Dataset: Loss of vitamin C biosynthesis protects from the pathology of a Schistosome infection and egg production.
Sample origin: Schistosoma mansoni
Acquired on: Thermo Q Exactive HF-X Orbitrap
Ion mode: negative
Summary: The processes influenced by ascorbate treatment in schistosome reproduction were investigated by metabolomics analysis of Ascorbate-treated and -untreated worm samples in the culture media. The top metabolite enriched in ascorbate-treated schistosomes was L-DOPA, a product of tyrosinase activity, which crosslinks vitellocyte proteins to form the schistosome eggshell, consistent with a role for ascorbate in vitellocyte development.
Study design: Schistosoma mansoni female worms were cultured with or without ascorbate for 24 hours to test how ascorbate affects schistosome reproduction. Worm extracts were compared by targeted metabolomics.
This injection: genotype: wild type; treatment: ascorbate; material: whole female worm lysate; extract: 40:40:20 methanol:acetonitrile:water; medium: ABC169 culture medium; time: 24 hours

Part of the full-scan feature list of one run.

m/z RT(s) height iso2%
339.200 67 7.2e7 5
283.255 67 1.4e7 -
329.249 67 7.4e6 -
367.358 67 6.5e6 -
351.221 67 5.8e6 -
256.159 67 5.5e6 -
353.343 67 4.7e6 -
353.201 67 4.2e6 -
367.286 67 4.0e6 -
435.958 67 3.8e6 -
353.306 67 3.0e6 -
397.227 67 2.8e6 -
489.278 67 2.8e6 -
341.306 67 2.8e6 -
312.299 67 2.6e6 -
255.233 68 3.7e9 1
297.244 68 2.5e7 -
253.218 68 1.6e7 22
279.233 68 1.6e7 -
539.504 68 1.0e7 -
283.178 68 9.2e6 -
283.355 68 7.7e6 -
240.205 68 4.9e6 -
283.228 68 4.8e6 -
236.097 68 4.5e6 -
722.513 68 4.5e6 -
295.264 68 3.8e6 -
315.254 68 3.5e6 -
283.276 68 3.4e6 -
891.532 68 3.4e6 -
183.013 68 3.2e6 -
748.529 68 3.0e6 -
567.535 68 3.0e6 -
211.134 69 9.0e7 -
241.217 69 7.9e7 -
511.473 69 2.1e7 -
239.129 69 1.9e7 -
221.155 69 1.7e7 -
195.139 69 1.5e7 -
225.186 69 9.8e6 -
447.134 69 8.4e6 -
256.312 69 6.3e6 -
295.228 69 5.8e6 -
257.212 69 5.4e6 -
256.228 69 5.2e6 -
319.228 69 4.8e6 -
223.134 69 4.2e6 -
473.282 69 4.2e6 -
311.223 69 4.1e6 -
225.422 69 4.0e6 -
227.202 70 1.3e8 -
269.212 70 4.5e7 -
213.186 70 4.2e7 -
293.176 70 2.8e7 -
299.259 70 1.8e7 -
236.106 70 1.1e7 -
233.155 70 1.0e7 -
255.197 70 8.4e6 -
269.140 70 8.2e6 -
207.139 70 6.2e6 -
255.220 70 5.6e6 -
220.147 70 5.5e6 -
313.239 70 4.9e6 -
229.181 70 3.6e6 -
197.155 71 4.3e7 -
199.170 72 1.4e8 -
465.304 72 6.5e6 -
286.130 72 3.2e6 -
185.155 73 5.3e7 -
271.228 73 3.3e7 -
885.551 73 2.6e7 14
165.041 73 2.0e7 -
183.139 73 1.5e7 -
357.240 73 1.0e7 -
225.150 73 8.5e6 -
241.181 73 8.4e6 -
215.165 73 7.2e6 -
283.192 73 5.5e6 -
834.530 73 4.7e6 -
285.255 73 4.1e6 -
225.062 73 4.1e6 -
197.118 73 4.0e6 -
857.519 73 3.8e6 -
287.084 73 3.7e6 -
149.009 73 2.9e6 -
251.129 73 2.7e6 -
219.103 73 2.6e6 -
292.083 74 7.7e7 -
838.562 74 8.7e6 23
248.093 74 6.9e6 -
861.551 74 3.7e6 -
135.971 74 3.6e6 -
171.139 76 1.3e8 -
253.145 76 1.1e8 -
209.155 76 9.4e7 -
205.160 76 9.3e7 -
213.150 76 2.6e7 -
169.123 76 1.5e7 -
187.134 76 1.0e7 -
350.197 76 7.2e6 -
212.137 76 7.1e6 -
227.165 76 7.0e6 -
836.546 76 5.6e6 -
810.530 76 5.5e6 -
285.207 76 5.3e6 -
215.129 76 5.0e6 -
229.144 76 4.6e6 -
249.032 76 3.5e6 -
201.150 76 3.4e6 -
257.140 76 3.0e6 -
243.196 76 2.9e6 -
157.123 77 2.9e8 -
155.108 77 1.2e8 -
158.127 77 2.8e7 -
343.260 77 1.7e7 -
169.087 77 7.8e6 -
227.129 77 7.1e6 -
241.145 77 5.9e6 -
262.096 77 4.2e6 -
248.080 78 1.3e8 -
599.320 78 1.2e8 -
135.045 78 8.2e7 1
192.049 78 7.1e7 -
143.108 78 4.6e7 -
333.092 78 4.1e7 -
173.118 78 1.5e7 -
289.102 78 1.5e7 -
255.088 78 1.4e7 -
241.072 78 1.3e7 -
199.134 78 9.9e6 -
249.078 78 9.3e6 -
101.061 78 9.2e6 -
277.156 78 8.1e6 -
597.305 78 6.0e6 -
177.092 78 3.4e6 -
201.113 78 3.1e6 -
464.314 78 3.1e6 -
151.040 78 3.1e6 -
115.076 79 7.4e7 -
129.092 79 6.5e7 -
171.103 79 2.7e7 -
185.082 79 1.2e7 -
554.346 79 8.4e6 -
157.087 79 7.7e6 -
480.309 79 7.7e6 -
582.378 79 7.5e6 -
185.118 79 7.0e6 -
127.076 79 6.7e6 -
99.009 79 6.2e6 -
143.071 79 5.8e6 -
187.098 79 5.4e6 -
141.092 79 4.8e6 -
145.087 79 4.8e6 -
163.076 79 4.5e6 -
242.176 79 4.1e6 -
199.098 79 3.8e6 -
261.134 79 3.8e6 -
99.045 79 3.7e6 -
113.061 79 3.5e6 -
580.362 79 3.3e6 -
149.061 79 3.3e6 -
384.971 79 3.3e6 -
173.082 79 3.3e6 -
215.093 79 2.9e6 -
508.340 79 2.9e6 -
243.124 79 2.8e6 -
151.076 79 2.7e6 -
131.071 79 2.6e6 -
101.061 80 3.4e7 -
129.056 82 1.3e7 -
131.035 82 4.8e6 -
99.009 83 6.6e6 -
141.017 83 5.6e6 -
117.056 83 3.3e6 -
135.045 87 1.1e8 -
218.103 87 6.9e6 -
121.029 87 3.7e6 -
135.045 91 9.4e7 -
211.134 91 6.5e6 -
119.035 93 8.8e6 -
135.045 95 9.9e7 -
87.045 97 5.4e6 -
115.076 97 4.7e6 -
256.236 98 1.9e7 -
114.936 103 3.2e6 -
87.045 104 6.7e6 -
114.936 110 9.9e6 -
128.035 110 5.6e6 -
325.184 113 3.3e6 -
94.981 114 1.3e7 -
244.029 114 4.3e6 5
311.169 114 3.3e6 -
114.936 115 2.8e7 -
108.996 115 3.4e6 -
94.981 116 1.6e7 -
155.002 118 8.7e6 4
135.045 119 6.4e7 -
101.061 119 7.0e6 -
135.945 119 4.7e6 -
141.017 120 5.7e6 -
